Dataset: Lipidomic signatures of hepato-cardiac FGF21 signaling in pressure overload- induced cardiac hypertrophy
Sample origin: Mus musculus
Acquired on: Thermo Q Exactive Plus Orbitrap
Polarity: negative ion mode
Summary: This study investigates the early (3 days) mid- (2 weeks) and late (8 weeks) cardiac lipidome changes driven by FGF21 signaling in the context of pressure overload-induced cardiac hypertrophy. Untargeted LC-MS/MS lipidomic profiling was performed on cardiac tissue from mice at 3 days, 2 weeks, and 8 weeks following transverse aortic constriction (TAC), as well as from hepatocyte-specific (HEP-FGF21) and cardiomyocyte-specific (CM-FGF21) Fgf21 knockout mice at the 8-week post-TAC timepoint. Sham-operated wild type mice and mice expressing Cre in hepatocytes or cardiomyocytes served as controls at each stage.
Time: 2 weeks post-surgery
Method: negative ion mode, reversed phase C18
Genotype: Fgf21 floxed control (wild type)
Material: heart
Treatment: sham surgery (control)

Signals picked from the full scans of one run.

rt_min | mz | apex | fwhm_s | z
10.53 | 621.0382 | 7.0e4 | 262 | -
10.53 | 1486.0859 | 6.8e4 | 8 | 1
10.53 | 627.0468 | 6.2e4 | 19 | -
10.54 | 471.0091 | 7.1e4 | 46 | -
10.54 | 228.9926 | 6.8e4 | 23 | -
10.56 | 569.0243 | 7.3e4 | 74 | -
10.56 | 375.0094 | 6.9e4 | 25 | -
10.56 | 503.0159 | 6.6e4 | 33 | -
10.56 | 607.0593 | 6.5e4 | 11 | -
10.58 | 858.6156 | 2.2e5 | 17 | -
10.58 | 212.9972 | 9.3e4 | 5 | -
10.58 | 157.8997 | 7.7e4 | 55 | -
10.59 | 235.0030 | 8.8e4 | 9 | -
10.59 | 623.0540 | 6.7e4 | 9 | -
10.59 | 493.0498 | 6.4e4 | 28 | -
10.61 | 843.5357 | 1.4e5 | 18 | -
10.61 | 607.5428 | 7.2e4 | 11 | -
10.62 | 679.0590 | 8.1e4 | 27 | -
10.62 | 477.0381 | 6.8e4 | 15 | -
10.62 | 461.0437 | 6.5e4 | 39 | -
10.63 | 431.0162 | 1.0e5 | 16 | -
10.63 | 581.0441 | 7.1e4 | 68 | -
10.63 | 619.0416 | 6.7e4 | 11 | -
10.63 | 212.9970 | 6.6e4 | 4 | -
10.63 | 595.0232 | 6.3e4 | 35 | -
10.64 | 838.5969 | 2.7e5 | 14 | 1
10.64 | 850.4691 | 1.5e5 | 10 | 1
10.64 | 531.0103 | 7.8e4 | 25 | -
10.64 | 358.9967 | 7.0e4 | 5 | -
10.64 | 916.4351 | 6.9e4 | 6 | -
10.64 | 659.0360 | 6.7e4 | 77 | -
10.64 | 281.0253 | 6.4e4 | 9 | -
10.65 | 918.4363 | 1.3e5 | 11 | 1
10.65 | 673.0506 | 7.9e4 | 3 | -
10.65 | 701.0448 | 7.6e4 | 6 | -
10.65 | 393.0201 | 7.1e4 | 9 | -
10.65 | 575.0530 | 7.0e4 | 84 | -
10.66 | 561.0184 | 7.9e4 | 4 | -
10.66 | 267.0099 | 7.4e4 | 18 | -
10.67 | 920.4355 | 1.9e5 | 8 | 1
10.67 | 775.2530 | 9.8e4 | 8 | -
10.67 | 1326.0713 | 7.9e4 | 6 | -
10.67 | 327.2336 | 7.5e4 | 21 | -
10.67 | 509.0443 | 7.1e4 | 15 | -
10.68 | 711.5069 | 2.3e5 | 10 | -
10.68 | 914.4369 | 8.3e4 | 10 | -
10.68 | 893.4443 | 7.8e4 | 12 | -
10.68 | 782.5607 | 7.5e4 | 5 | -
10.70 | 613.5164 | 1.5e5 | 11 | 1
10.70 | 917.4361 | 9.2e4 | 13 | -
10.70 | 331.0225 | 7.4e4 | 14 | -
10.70 | 589.0320 | 7.1e4 | 120 | -
10.70 | 443.0160 | 6.3e4 | 22 | -
10.71 | 171.0188 | 9.5e4 | 60 | -
10.71 | 539.0353 | 7.1e4 | 28 | -
10.71 | 527.0350 | 6.9e4 | 93 | -
10.71 | 481.3329 | 6.7e4 | 25 | -
10.71 | 573.0562 | 6.7e4 | 4 | -
10.71 | 587.0353 | 6.6e4 | 10 | -
10.72 | 842.5330 | 2.2e5 | 22 | -
10.72 | 399.0101 | 9.7e4 | 7 | -
10.72 | 635.0541 | 7.4e4 | 10 | -
10.72 | 230.9878 | 7.2e4 | 11 | -
10.72 | 773.8425 | 7.1e4 | 10 | -
10.73 | 222.8838 | 9.7e4 | 10 | -
10.73 | 545.0260 | 8.7e4 | 43 | -
10.73 | 317.0064 | 6.8e4 | 8 | -
10.74 | 900.4868 | 2.7e5 | 8 | 1
10.74 | 481.0131 | 7.1e4 | 96 | -
10.74 | 228.9917 | 6.5e4 | 14 | -
10.75 | 780.5543 | 3.0e5 | 11 | 1
10.75 | 299.0162 | 7.0e4 | 11 | -
10.75 | 627.0291 | 6.6e4 | 87 | -
10.75 | 625.0315 | 6.3e4 | 16 | -
10.75 | 491.0163 | 6.3e4 | 8 | -
10.76 | 925.4791 | 2.3e5 | 22 | 1
10.76 | 584.5263 | 1.0e5 | 7 | 1
10.77 | 904.4814 | 1.3e5 | 11 | 1
10.77 | 463.0228 | 7.8e4 | 166 | -
10.77 | 597.0190 | 7.4e4 | 19 | -
10.79 | 628.5528 | 1.7e5 | 10 | -
10.79 | 212.9972 | 7.9e4 | 9 | -
10.79 | 696.5073 | 6.4e4 | 11 | -
10.80 | 913.4456 | 1.4e5 | 7 | 1
10.80 | 245.0039 | 8.1e4 | 14 | -
10.80 | 949.4906 | 7.9e4 | 9 | 1
10.80 | 1037.4536 | 6.2e4 | 9 | -
10.82 | 473.2830 | 1.1e5 | 67 | -
10.83 | 152.9956 | 9.7e4 | 13 | -
10.83 | 1072.4039 | 8.1e4 | 16 | 1
10.83 | 629.5564 | 7.8e4 | 10 | -
10.83 | 547.0583 | 6.9e4 | 109 | -
10.83 | 1071.4056 | 6.5e4 | 16 | -
10.84 | 1245.7071 | 2.0e5 | 11 | 1
10.84 | 953.4852 | 1.7e5 | 10 | 1
10.84 | 365.0248 | 8.7e4 | 20 | -
10.84 | 297.1628 | 6.6e4 | 18 | -
10.84 | 287.0127 | 6.3e4 | 117 | -
10.86 | 212.9974 | 9.4e4 | 9 | -
10.86 | 216.9924 | 7.1e4 | 151 | -
